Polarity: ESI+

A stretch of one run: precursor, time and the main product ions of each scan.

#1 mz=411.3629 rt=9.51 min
411.365;100.00 409.292;5.47 409.199;10.45 396.427;8.21 307.047;6.96 275.276;9.20 232.029;6.47 213.059;5.47 196.122;5.72 193.180;5.22 185.121;5.97 173.075;6.71 157.100;6.47 149.096;5.47 143.089;5.22 123.082;6.71 85.094;8.70 81.070;6.22

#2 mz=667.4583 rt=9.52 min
667.451;100.00 665.943;23.30 665.572;20.09 665.547;16.47 665.444;15.67 664.460;12.05 645.685;19.69 619.397;16.88 503.785;13.26 389.261;16.88 335.034;12.05 305.203;12.05 283.260;17.28 266.157;12.86 191.124;14.07 166.128;21.69 156.094;12.86 108.084;13.26

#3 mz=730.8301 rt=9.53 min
730.830;100.00 727.984;21.50 727.672;11.04 727.497;28.35 727.006;35.21 726.781;10.75 715.390;9.55 687.352;15.51 622.417;11.94 511.330;11.64 390.752;9.85 367.184;13.13 325.104;8.95 282.280;9.25 278.936;10.15 213.108;9.55 208.161;9.25 157.101;21.50

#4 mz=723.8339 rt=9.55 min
721.548;54.54 721.500;83.13 721.148;83.13 685.428;57.12 668.123;73.99 667.780;100.00 663.453;76.61 638.442;55.85 583.377;62.33 524.333;53.23 475.309;51.95 337.209;66.23 322.731;51.95 247.839;51.95 229.051;51.95 117.090;67.51 101.096;58.43 99.084;51.95

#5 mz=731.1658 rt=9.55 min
731.156;100.00 729.587;44.01 729.518;23.04 728.983;9.04 728.508;15.74 728.007;14.57 727.516;15.45 708.432;9.33 696.463;11.37 602.503;9.62 279.191;12.53 234.177;13.70 157.120;22.74 117.096;13.70 115.067;8.74 108.085;21.87 99.088;9.04 81.034;9.33

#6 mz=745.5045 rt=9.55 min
745.503;100.00 743.605;17.90 743.558;31.20 741.495;16.52 676.984;15.60 661.444;20.66 660.462;18.36 649.727;16.06 623.453;14.23 563.374;15.15 518.350;15.15 293.705;18.36 273.184;16.06 173.078;13.77 157.123;16.52 138.075;16.98 117.089;17.90 87.055;16.52

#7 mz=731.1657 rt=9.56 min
731.165;100.00 729.590;9.95 729.027;8.78 728.017;9.56 727.499;12.40 727.370;4.78 687.837;4.39 686.443;4.65 648.427;4.91 360.255;4.26 347.204;4.26 313.207;4.78 288.692;4.52 285.269;4.52 222.956;4.14 216.160;4.78 175.134;8.14 117.091;6.59

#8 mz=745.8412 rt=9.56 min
745.839;100.00 744.182;11.90 743.834;16.72 743.551;13.19 742.611;10.93 742.534;14.15 660.966;23.15 490.343;15.12 487.295;10.93 453.670;11.26 336.724;18.33 321.182;11.57 291.236;10.93 286.866;10.61 191.060;13.51 178.108;12.22 117.089;13.19 101.073;16.72

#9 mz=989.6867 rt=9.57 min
989.681;100.00 987.825;6.45 987.275;6.45 987.211;11.34 948.989;8.50 919.671;8.25 902.262;6.96 871.970;6.19 823.001;7.48 822.879;6.96 822.405;7.48 727.683;8.76 704.505;6.45 326.199;6.45 323.178;7.99 282.151;6.70 226.166;9.02 173.075;6.96

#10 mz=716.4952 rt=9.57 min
713.504;40.00 713.324;67.38 682.973;40.00 667.776;50.54 648.952;47.38 546.358;55.80 475.329;36.85 456.938;38.96 447.292;45.27 418.304;35.80 375.234;42.11 349.895;40.00 328.887;44.20 247.833;100.00 229.014;37.89 159.130;35.80 117.092;43.15 101.081;35.80

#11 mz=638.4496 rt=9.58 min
638.450;100.00 636.419;10.46 635.926;7.54 635.527;7.54 634.954;10.46 576.173;9.74 458.785;8.76 429.362;7.79 401.005;8.27 365.193;6.08 316.156;9.00 285.072;7.54 284.278;7.54 283.287;7.54 269.175;7.79 267.190;6.81 221.109;7.54 89.070;7.30

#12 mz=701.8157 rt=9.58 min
701.815;100.00 699.798;29.52 699.527;24.58 679.461;27.05 667.802;30.32 660.252;27.05 648.126;22.95 604.409;26.22 567.417;27.88 525.363;22.95 363.176;36.89 309.131;24.58 283.277;22.95 281.181;35.25 227.123;22.95 221.116;24.58 203.059;26.22 81.032;49.17

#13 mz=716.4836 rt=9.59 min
716.488;100.00 714.977;7.98 714.630;6.06 714.493;14.36 713.583;7.18 713.543;6.70 712.761;5.90 496.330;8.29 467.320;7.50 456.313;8.93 306.187;6.22 273.191;11.16 264.165;6.22 215.161;9.41 206.142;7.02 137.115;6.38 133.085;6.22 97.064;5.90

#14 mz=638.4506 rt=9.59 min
638.448;100.00 636.521;10.22 636.475;8.29 636.436;11.33 635.945;12.15 635.527;12.71 635.462;14.09 635.427;19.33 606.008;8.84 443.267;8.56 419.303;7.73 410.256;8.01 351.247;14.64 339.106;7.46 284.264;7.73 283.263;12.15 203.062;10.22 184.889;8.56

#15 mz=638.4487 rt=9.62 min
638.449;100.00 636.467;7.82 636.413;12.12 635.503;5.06 635.429;11.96 589.781;7.67 569.373;4.60 510.776;5.52 479.299;5.06 472.101;5.22 467.155;4.91 424.271;4.91 332.206;5.06 325.153;5.52 323.737;5.52 283.261;9.05 236.232;5.22 198.129;4.29

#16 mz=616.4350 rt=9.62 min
616.433;100.00 614.487;11.50 558.017;17.92 540.008;44.65 475.983;13.10 413.978;15.50 393.975;25.93 353.957;12.03 332.934;13.37 331.957;20.85 309.955;16.31 289.946;26.73 274.931;12.03 269.935;10.96 267.941;12.83 247.925;20.59 246.920;13.64 245.936;24.06

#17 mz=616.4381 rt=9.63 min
616.437;100.00 614.472;11.45 558.018;19.23 540.010;20.25 539.947;11.25 477.995;19.02 475.985;11.45 391.984;9.20 351.957;24.95 331.952;11.66 309.950;9.20 287.949;13.70 283.265;10.63 269.934;12.07 247.932;10.84 246.923;11.66 245.937;27.61 243.948;21.07

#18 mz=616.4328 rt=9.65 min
616.433;100.00 602.030;7.58 596.508;7.76 540.010;27.81 477.996;9.39 475.995;8.67 413.976;21.30 393.970;24.18 349.959;8.67 329.959;10.29 309.951;7.04 289.945;8.67 285.955;8.67 247.933;12.27 245.937;7.22 227.925;7.94 209.110;7.04 125.989;11.73

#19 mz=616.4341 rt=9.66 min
616.434;100.00 558.014;9.70 540.003;17.83 476.001;6.88 457.985;8.92 455.987;8.92 415.974;12.99 413.985;7.04 393.974;6.88 371.970;12.52 331.953;13.77 311.947;10.96 290.921;9.39 288.936;7.82 245.936;12.05 243.938;10.17 227.928;11.58 185.947;13.31

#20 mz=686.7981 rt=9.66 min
686.805;100.00 684.517;18.71 684.430;13.61 683.481;20.75 682.794;12.59 679.491;12.93 590.685;10.88 506.358;16.32 399.221;10.21 381.116;10.88 363.925;12.93 267.173;11.90 237.070;10.88 175.129;18.03 172.208;9.86 115.075;16.66 108.086;10.21 99.081;13.94

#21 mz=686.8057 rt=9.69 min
686.807;100.00 684.485;12.32 683.445;36.24 671.171;11.96 525.364;13.05 515.146;14.13 507.850;12.32 429.287;15.58 403.248;13.05 385.294;12.69 351.247;12.32 247.831;19.57 195.150;18.12 193.778;11.96 166.129;13.05 137.108;31.89 117.091;31.53 108.085;21.02

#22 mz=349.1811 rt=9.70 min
349.184;100.00 347.227;13.33 347.168;4.52 347.137;5.16 333.191;5.38 331.244;4.09 323.945;4.30 290.006;5.59 282.275;4.09 279.079;4.73 184.978;3.66 184.951;4.73 127.102;5.38 97.065;6.67 90.976;5.38

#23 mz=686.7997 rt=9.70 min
686.799;100.00 683.562;8.04 683.480;9.20 682.960;9.00 652.891;9.00 629.367;9.00 623.604;7.28 621.428;7.09 610.240;7.86 525.362;7.28 306.199;7.09 295.015;6.90 244.169;11.30 226.176;7.47 215.147;17.24 188.149;6.71 175.135;9.39 117.093;9.96

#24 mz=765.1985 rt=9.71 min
763.593;100.00 761.824;49.34 761.553;65.33 759.511;41.32 723.996;60.02 708.431;50.66 682.488;54.66 595.064;49.34 583.382;53.34 572.695;44.00 571.382;48.00 563.925;54.66 416.270;51.98 323.209;57.34 315.068;44.00 244.162;92.00 87.036;48.00 81.031;42.66

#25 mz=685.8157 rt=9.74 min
683.526;75.81 682.469;79.03 570.308;53.23 563.382;100.00 447.299;67.74 410.767;48.39 404.256;72.58 391.247;51.61 291.043;64.52 267.177;51.61 237.234;50.00 215.154;51.61 214.138;48.39 195.810;53.23 186.125;50.00 185.112;48.39 137.104;50.00 108.086;51.61

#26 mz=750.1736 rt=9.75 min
750.172;100.00 748.640;10.54 747.165;9.82 746.172;9.82 743.799;13.09 728.473;10.54 679.478;14.54 664.420;10.54 621.448;9.45 536.346;13.09 438.793;20.73 411.270;10.90 390.260;9.09 365.160;9.09 252.143;10.18 228.822;10.18 186.123;12.00 175.137;18.90

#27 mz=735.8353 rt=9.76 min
735.832;100.00 734.014;35.01 733.517;27.61 732.992;14.48 732.503;28.61 687.484;12.79 612.867;10.10 477.314;10.77 415.929;11.79 401.244;9.77 396.248;12.46 395.239;11.45 374.234;15.15 343.186;10.10 331.006;9.77 233.078;12.79 216.037;10.44 81.032;11.11

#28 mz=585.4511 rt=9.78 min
585.448;100.00 583.430;3.50 529.384;9.09 511.378;4.90 459.728;5.77 415.191;6.64 409.215;4.54 370.901;3.67 282.277;4.37 279.280;4.90 271.119;4.02 263.124;3.85 190.017;3.85 173.080;6.47 160.084;5.07 132.991;3.50 115.965;3.50 82.943;4.20

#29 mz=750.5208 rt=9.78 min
750.515;100.00 748.548;8.54 746.989;7.69 692.467;7.98 669.330;9.12 663.528;13.67 612.409;9.12 598.925;10.25 549.924;7.69 445.272;10.83 418.296;8.26 348.213;9.12 312.958;7.69 277.239;9.69 273.862;9.69 233.910;7.69 175.132;16.53 137.110;7.98

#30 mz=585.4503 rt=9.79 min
585.451;100.00 583.482;2.47 583.295;2.54 582.479;2.69 529.394;3.59 415.443;2.84 369.781;1.72 308.051;2.09 278.130;2.77 248.870;2.47 239.089;1.94 235.168;1.72 211.066;1.87 158.090;2.39 156.104;1.79 144.081;2.32 134.999;2.54 80.947;2.77

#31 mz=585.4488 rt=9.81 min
585.449;100.00 583.483;2.33 583.392;3.53 583.272;2.13 583.126;1.80 582.643;2.33 553.757;1.80 415.194;2.66 406.135;1.80 333.176;2.80 293.961;2.00 248.860;2.13 239.917;1.93 227.162;2.46 224.113;1.93 217.106;2.80 203.049;1.93 125.086;3.13

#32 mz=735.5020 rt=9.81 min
735.498;100.00 733.559;20.19 733.499;20.19 731.530;20.69 682.462;15.28 630.253;16.25 585.447;18.23 505.328;16.25 419.258;15.28 409.263;15.76 391.285;17.73 324.337;14.29 287.213;16.25 279.196;15.76 173.084;19.22 166.127;17.73 163.970;16.25 87.043;34.00

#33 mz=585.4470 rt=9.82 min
585.449;100.00 583.486;5.11 583.447;3.65 583.353;7.30 583.133;3.21 530.398;4.09 473.143;3.36 341.103;3.36 307.313;3.65 307.225;3.80 248.857;3.21 245.059;4.09 234.072;3.07 209.007;3.80 198.129;3.36 195.067;3.36 150.099;3.80 80.948;8.03

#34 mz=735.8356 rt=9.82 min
735.835;100.00 734.007;7.86 733.513;14.56 715.069;7.47 686.001;6.13 554.864;6.13 505.332;7.47 475.284;6.13 463.136;5.94 322.212;6.32 315.875;10.73 313.148;6.51 259.177;6.51 233.175;9.39 173.076;13.60 166.130;8.43 157.122;7.47 108.086;5.75

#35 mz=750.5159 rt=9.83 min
750.512;100.00 748.868;13.17 748.573;11.38 747.532;10.77 735.473;10.47 706.108;13.47 641.429;10.47 585.454;14.07 448.545;11.08 446.263;9.58 387.244;9.58 339.904;9.58 325.235;8.98 253.819;9.58 195.149;9.88 157.116;8.98 123.042;13.77 89.055;11.67

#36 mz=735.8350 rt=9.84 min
735.837;100.00 734.011;13.51 733.499;22.99 733.238;12.90 733.089;6.65 732.826;9.08 728.219;6.85 720.410;6.25 654.066;6.25 505.334;9.28 424.266;7.06 369.021;9.47 335.227;8.87 297.198;6.65 190.901;9.67 175.136;7.06 173.081;13.11 117.084;8.06

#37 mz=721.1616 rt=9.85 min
721.154;100.00 719.478;11.57 718.688;5.62 621.429;7.28 555.363;5.45 549.382;5.79 493.993;7.44 454.310;6.77 395.262;6.61 389.256;6.12 359.237;5.62 305.872;9.92 281.851;6.12 244.159;6.12 228.807;5.62 186.126;6.94 166.125;6.77 115.965;10.08

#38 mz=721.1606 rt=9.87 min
721.155;100.00 719.493;12.77 718.674;8.23 718.181;7.57 701.464;14.28 517.344;6.49 397.934;6.71 396.258;6.71 383.260;9.74 371.855;6.49 371.244;7.14 322.215;7.57 317.001;8.44 293.176;10.82 291.859;6.93 273.189;7.14 173.085;6.93 132.104;9.09

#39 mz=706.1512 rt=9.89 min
706.142;100.00 704.489;28.68 704.173;13.54 703.672;13.14 703.552;15.14 687.806;14.73 687.467;14.34 581.442;12.75 510.257;13.54 474.016;12.75 446.307;13.54 427.811;12.75 340.204;18.32 206.142;15.14 203.055;17.93 191.183;13.54 160.982;12.75 108.087;26.69

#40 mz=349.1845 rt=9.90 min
349.186;100.00 347.229;2.73 347.171;8.59 283.150;2.20 269.151;2.20 200.103;1.89 197.086;2.31 193.027;1.99 182.038;3.46 175.079;3.25 139.016;2.20 84.043;1.99

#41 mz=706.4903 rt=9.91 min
706.484;100.00 704.986;14.38 704.825;21.06 703.404;14.04 686.808;14.38 657.117;16.72 610.078;12.37 571.050;11.70 561.359;15.38 536.006;12.71 496.835;12.37 475.159;11.70 400.270;13.04 357.903;12.03 311.291;15.71 175.132;18.06 140.907;14.04 115.074;14.71

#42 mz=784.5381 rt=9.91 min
784.537;100.00 783.028;10.35 782.881;28.27 782.545;44.14 782.288;31.37 780.870;26.90 779.108;17.93 778.656;12.07 769.537;11.04 759.159;12.07 687.134;11.04 676.460;11.38 660.452;10.69 485.979;11.38 390.310;10.00 336.969;15.86 312.390;10.35 311.199;10.69

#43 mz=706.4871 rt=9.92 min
706.481;100.00 704.507;8.95 703.973;10.06 687.137;7.39 679.459;10.74 647.792;7.39 619.808;8.06 554.859;7.39 545.872;6.71 505.337;7.16 435.284;13.43 422.104;10.96 401.206;6.71 367.289;7.60 365.164;8.50 247.830;17.22 203.051;6.71 117.093;12.98

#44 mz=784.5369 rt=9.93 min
784.534;100.00 782.783;25.44 782.538;16.97 782.291;67.09 782.050;13.37 781.785;10.03 781.739;10.54 781.603;8.48 780.612;9.51 739.540;10.03 447.253;9.77 408.276;9.77 359.904;9.51 261.128;10.54 233.164;11.82 215.149;8.74 211.129;8.23 139.000;8.48

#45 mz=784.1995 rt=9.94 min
784.196;100.00 782.599;17.37 782.532;57.23 782.290;56.27 782.039;17.70 781.455;12.86 781.063;10.61 780.242;12.22 780.173;11.90 613.393;12.86 552.053;11.26 374.286;20.90 358.083;11.26 296.185;10.61 237.123;10.29 166.128;12.22 117.090;17.37 81.034;14.15

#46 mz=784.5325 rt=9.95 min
784.537;100.00 782.783;13.77 782.522;10.43 782.288;20.30 782.022;11.13 781.747;7.65 781.517;8.90 780.836;7.93 737.113;5.15 670.445;7.79 609.733;5.29 525.371;4.73 343.915;4.73 333.228;5.98 311.879;6.95 208.142;4.73 137.106;5.98 108.087;5.29

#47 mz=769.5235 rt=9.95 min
769.525;100.00 767.765;69.43 767.521;53.47 740.496;24.19 677.433;21.01 621.818;24.84 599.276;21.01 577.363;22.28 516.337;23.56 446.291;26.10 416.879;33.12 361.255;21.65 339.901;21.65 273.185;24.19 254.175;21.01 197.054;19.74 117.086;19.11 87.051;19.74

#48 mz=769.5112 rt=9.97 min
769.523;100.00 767.771;88.84 767.529;62.01 767.430;16.76 765.683;27.37 765.513;22.91 764.228;17.89 737.538;23.47 686.803;20.12 642.922;17.32 636.354;21.79 513.076;17.89 509.331;19.56 409.287;16.76 315.874;16.20 262.195;21.24 244.160;19.01 188.028;15.65

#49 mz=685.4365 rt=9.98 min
685.439;100.00 683.416;3.85 682.470;3.50 681.536;5.37 679.469;4.67 671.704;3.97 653.735;4.43 608.974;4.32 517.268;3.97 496.836;3.50 447.312;4.32 425.190;3.74 322.221;3.62 305.187;3.74 290.177;4.08 234.178;4.20 172.092;4.20 99.081;3.74

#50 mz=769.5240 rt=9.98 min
769.524;72.71 767.778;100.00 767.521;39.99 765.517;14.55 750.507;11.82 738.487;10.91 644.555;12.73 431.203;11.21 387.265;11.21 325.215;9.70 311.212;11.21 282.187;12.12 247.022;11.21 217.108;11.21 206.137;11.52 175.133;10.00 149.938;9.39 137.107;9.39

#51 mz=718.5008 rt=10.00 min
718.504;100.00 716.591;30.69 716.498;34.64 715.624;38.62 705.228;31.69 665.468;33.67 561.095;27.73 554.392;29.71 551.335;50.49 516.351;27.73 495.269;35.64 493.662;37.62 451.517;29.71 410.270;29.71 336.215;44.56 317.858;32.67 264.191;33.67 117.091;49.51

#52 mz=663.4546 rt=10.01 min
663.457;100.00 661.516;8.59 660.416;8.86 620.848;10.25 608.406;8.86 607.562;8.86 607.375;12.19 603.542;10.53 552.351;16.06 551.327;42.94 497.270;18.55 496.264;9.69 495.258;34.62 439.199;54.83 383.150;18.84 327.072;9.42 242.161;8.86 119.091;8.59

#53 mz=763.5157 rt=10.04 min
763.514;11.52 760.771;6.08 760.174;6.08 760.069;5.14 731.265;5.14 729.009;5.61 706.485;18.85 649.461;5.14 629.136;6.70 583.908;9.81 564.695;5.61 474.316;5.14 421.968;6.85 307.954;5.61 303.201;5.45 117.108;5.76 102.073;6.70 101.071;100.00

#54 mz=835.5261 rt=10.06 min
833.899;4.90 833.566;8.33 833.231;8.95 832.887;12.62 795.738;3.43 787.047;3.56 785.214;3.43 784.526;5.64 767.779;3.31 707.372;4.17 686.424;3.43 685.446;8.45 438.255;3.80 423.261;3.80 244.163;3.92 175.089;4.29 174.081;18.26 173.078;100.00

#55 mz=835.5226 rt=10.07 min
833.579;9.08 833.225;16.96 832.896;10.57 827.722;3.71 729.481;3.24 725.160;3.99 720.833;4.45 686.451;4.73 609.729;2.97 602.489;3.71 585.377;3.15 496.854;3.24 401.257;2.97 325.231;3.24 272.162;2.97 174.083;18.53 173.079;100.00 172.958;2.87

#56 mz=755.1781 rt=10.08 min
755.182;100.00 753.520;16.65 753.422;6.56 753.249;8.96 752.997;9.76 752.770;6.40 752.518;7.52 751.503;6.08 685.431;24.01 549.339;6.56 420.047;5.92 254.172;7.52 216.924;6.24 190.070;6.56 175.135;5.92 149.046;6.56 115.078;9.92 99.079;5.92

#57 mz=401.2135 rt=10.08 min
399.306;100.00 377.993;5.40 360.184;5.40 353.691;5.98 353.175;7.53 352.681;19.49 345.166;8.30 343.223;5.98 279.077;6.18 262.052;6.56 251.119;5.21 236.118;4.82 222.020;9.27 217.104;5.02 192.153;5.21 182.019;6.37 161.125;7.92 117.063;5.40

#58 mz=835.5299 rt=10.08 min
833.907;3.79 833.571;11.58 833.231;18.01 832.884;9.69 832.562;4.63 823.439;3.16 819.567;3.37 741.542;4.84 712.953;3.16 687.461;3.16 686.445;3.68 603.529;3.58 522.995;3.26 467.296;3.37 368.909;3.37 244.176;3.89 174.081;6.84 173.079;100.00

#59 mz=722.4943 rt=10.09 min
720.821;15.32 718.998;4.41 718.498;2.62 687.449;2.16 686.440;27.12 685.437;100.00 678.958;2.54 664.456;12.82 663.458;16.10 607.389;5.99 552.343;2.37 551.328;6.70 496.276;4.87 495.262;7.82 485.321;2.16 440.208;2.66 439.202;5.74 383.141;3.83

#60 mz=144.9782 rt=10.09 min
134.952;3.22 133.959;3.56 131.960;18.14 121.966;100.00 118.970;4.92 114.953;3.73

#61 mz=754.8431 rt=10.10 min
754.843;100.00 753.263;15.57 753.195;10.78 752.506;11.58 752.035;13.57 751.517;16.77 739.254;8.99 735.486;6.79 709.988;10.78 693.369;6.39 685.436;21.16 505.369;7.39 437.315;6.59 390.257;6.59 380.259;7.99 247.831;8.18 243.158;9.38 117.091;6.19

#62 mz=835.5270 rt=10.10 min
833.916;4.17 833.555;15.76 833.239;13.81 832.904;17.71 832.686;6.90 831.555;4.04 802.820;5.73 740.492;5.21 706.467;4.30 631.450;3.91 603.527;5.08 496.332;4.82 279.148;3.78 279.001;4.04 227.174;5.21 173.185;3.52 173.107;7.29 173.079;100.00

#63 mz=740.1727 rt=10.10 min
740.182;100.00 738.640;15.34 738.512;62.95 737.835;14.81 736.475;17.45 724.504;14.28 706.165;16.40 686.428;19.57 663.952;17.45 621.415;15.87 515.847;14.28 408.241;14.28 395.264;19.57 324.088;15.87 260.189;17.45 245.077;15.34 99.081;13.75 87.047;14.81

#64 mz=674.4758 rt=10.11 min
674.483;100.00 671.996;19.62 568.313;11.00 515.032;11.48 509.202;11.00 507.034;13.39 439.248;11.96 429.041;11.00 397.160;11.48 393.300;11.00 383.147;13.88 369.079;14.36 293.178;10.53 290.852;10.53 259.095;18.66 247.829;17.70 216.115;14.83 174.085;11.00

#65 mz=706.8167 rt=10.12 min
706.818;100.00 705.163;13.40 704.509;11.73 703.485;12.92 664.456;9.09 663.453;21.53 607.383;14.36 583.902;10.05 582.882;11.96 553.364;10.28 496.322;11.01 495.264;12.20 467.804;10.05 467.304;11.73 439.202;15.31 365.987;9.81 305.869;15.07 244.157;12.92

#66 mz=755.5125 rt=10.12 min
755.510;100.00 753.525;30.73 753.018;23.85 750.933;11.92 738.497;16.96 735.575;20.18 711.016;12.38 690.569;20.63 661.637;14.21 603.556;15.59 583.244;17.89 466.330;12.84 427.314;13.30 413.272;14.68 360.753;13.30 267.168;11.92 215.151;18.80 186.125;14.21

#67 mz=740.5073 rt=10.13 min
740.503;100.00 738.847;8.23 738.785;10.28 738.742;11.83 738.508;28.02 738.255;9.51 707.445;9.26 706.486;7.97 695.217;8.48 685.446;9.26 685.385;9.26 603.906;8.23 394.149;7.97 332.138;13.11 291.218;8.74 175.130;8.23 175.020;8.23 81.030;8.48

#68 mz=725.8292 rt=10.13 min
725.833;8.87 724.248;3.51 723.992;3.92 723.744;2.47 723.496;3.47 722.473;2.47 706.819;2.25 706.480;2.70 687.445;13.15 686.438;45.68 685.436;100.00 664.457;2.75 663.452;4.68 607.403;3.51 551.327;2.61 495.267;5.36 439.207;2.88 327.091;2.38

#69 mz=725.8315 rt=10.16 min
725.828;27.47 724.250;20.95 724.150;6.66 723.997;6.79 723.746;13.87 723.539;5.83 723.475;10.40 722.857;4.99 721.831;5.13 707.087;5.69 687.449;13.04 686.439;31.91 685.509;4.99 685.438;100.00 664.472;4.86 663.451;13.17 608.390;6.10 237.107;4.99

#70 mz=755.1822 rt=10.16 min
755.183;100.00 752.498;20.54 736.492;10.77 725.485;11.11 707.989;11.79 654.936;13.46 626.413;11.45 409.412;10.44 402.944;10.77 332.214;13.13 305.811;11.45 295.201;12.12 288.198;10.77 277.186;11.45 254.107;11.45 235.899;13.13 224.163;11.79 99.079;14.82

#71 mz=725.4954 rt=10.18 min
725.493;84.91 723.993;23.38 723.843;11.17 723.749;17.66 723.432;11.69 718.751;11.43 706.150;8.83 704.433;11.69 687.445;17.41 686.443;50.39 685.438;100.00 685.380;12.21 496.335;12.73 495.270;12.47 441.205;11.43 380.236;9.61 337.717;9.87 123.033;10.91

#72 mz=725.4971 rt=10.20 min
725.496;100.00 723.739;16.44 723.462;7.90 723.160;5.59 722.495;7.90 721.827;9.70 721.652;6.25 704.168;6.25 687.443;13.65 686.440;28.12 685.438;61.19 551.317;8.71 431.072;5.59 369.261;5.92 305.872;7.40 283.145;5.92 247.820;5.92 219.159;6.09

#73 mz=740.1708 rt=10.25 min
740.171;100.00 738.581;18.85 738.502;67.62 738.406;13.87 738.257;12.45 737.573;13.51 737.498;13.17 735.532;12.45 706.853;13.51 664.094;10.67 524.855;11.74 473.301;11.39 423.378;11.39 405.261;11.39 321.135;13.17 247.153;12.45 163.147;12.45 90.975;10.67

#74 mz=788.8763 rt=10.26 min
788.867;100.00 787.225;19.93 787.031;18.51 786.576;16.02 785.540;13.17 776.812;18.87 773.028;11.39 768.258;12.81 767.784;11.75 696.471;11.39 690.344;13.17 668.521;17.09 577.037;11.75 525.058;11.75 429.240;11.03 396.989;11.03 395.211;11.03 389.263;12.46
